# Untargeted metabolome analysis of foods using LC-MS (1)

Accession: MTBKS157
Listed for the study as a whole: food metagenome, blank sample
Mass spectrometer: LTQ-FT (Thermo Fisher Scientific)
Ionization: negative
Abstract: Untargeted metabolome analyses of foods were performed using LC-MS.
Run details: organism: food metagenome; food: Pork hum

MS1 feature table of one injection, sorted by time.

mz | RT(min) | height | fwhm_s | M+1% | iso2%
621.402 | 103.77 | 2.7e4 | 18 | 36 | 6
611.373 | 103.77 | 2.7e4 | 18 | 31 | 28
495.347 | 103.86 | 1.7e4 | 140 | - | -
465.299 | 103.95 | 7.0e4 | 16 | 22 | 30
475.328 | 103.95 | 3.5e4 | 16 | 26 | -
701.486 | 103.99 | 3.5e4 | 34 | 38 | 20
428.318 | 104.08 | 1.9e4 | 16 | 26 | -
591.368 | 104.16 | 3.8e4 | 16 | 28 | 29
755.488 | 104.25 | 1.3e4 | 52 | 49 | 30
299.259 | 104.34 | 1.3e4 | 13 | 16 | -
394.333 | 104.38 | 1.3e4 | 18 | 31 | -
675.462 | 104.43 | 1.5e4 | 34 | 36 | 29
617.383 | 104.43 | 1.3e4 | 18 | 42 | 32
717.472 | 104.56 | 7.4e4 | 34 | 42 | 23
623.373 | 104.60 | 1.5e4 | 16 | 36 | 28
535.342 | 104.64 | 2.6e4 | 15 | 22 | 25
633.402 | 104.64 | 1.4e4 | 20 | 46 | -
709.541 | 104.73 | 1.3e4 | 13 | 26 | 26
567.352 | 104.77 | 4.0e4 | 15 | 28 | -
1165.876 | 104.77 | 2.1e4 | 12 | 75 | 27
727.501 | 104.85 | 5.1e4 | 28 | 38 | -
327.254 | 104.85 | 2.8e4 | 17 | 21 | -
355.322 | 104.89 | 2.0e4 | 15 | 21 | -
475.328 | 104.93 | 6.2e4 | 30 | 22 | 2
709.490 | 104.93 | 6.2e4 | 22 | - | -
687.579 | 104.93 | 4.0e4 | 15 | 34 | -
309.174 | 104.93 | 2.7e4 | 20 | - | -
1191.890 | 104.93 | 2.1e4 | 15 | - | -
519.337 | 104.93 | 2.0e4 | 23 | - | -
505.376 | 104.93 | 1.2e4 | 15 | - | -
190.928 | 105.11 | 3.2e4 | 7 | - | -
547.094 | 105.11 | 3.0e4 | 7 | - | -
721.074 | 105.11 | 1.5e4 | 7 | - | -
838.955 | 105.11 | 1.3e4 | 7 | - | -
401.164 | 105.11 | 1.2e4 | 9 | - | -
774.649 | 105.14 | 6.5e4 | 15 | 17 | 19
334.863 | 105.14 | 3.4e4 | 15 | 6 | 6
190.928 | 105.14 | 3.2e4 | 9 | - | -
480.794 | 105.14 | 2.9e4 | 15 | 43 | -
554.719 | 105.14 | 2.5e4 | 15 | - | -
335.862 | 105.14 | 1.7e4 | 15 | 7 | 107
408.789 | 105.14 | 1.7e4 | 15 | - | -
772.654 | 105.14 | 1.6e4 | 15 | 55 | -
700.649 | 105.14 | 1.4e4 | 15 | - | -
364.799 | 105.14 | 1.2e4 | 15 | - | -
626.724 | 105.17 | 4.2e4 | 15 | 48 | -
920.580 | 105.17 | 2.1e4 | 15 | 31 | 34
625.641 | 105.17 | 1.3e4 | 15 | 37 | -
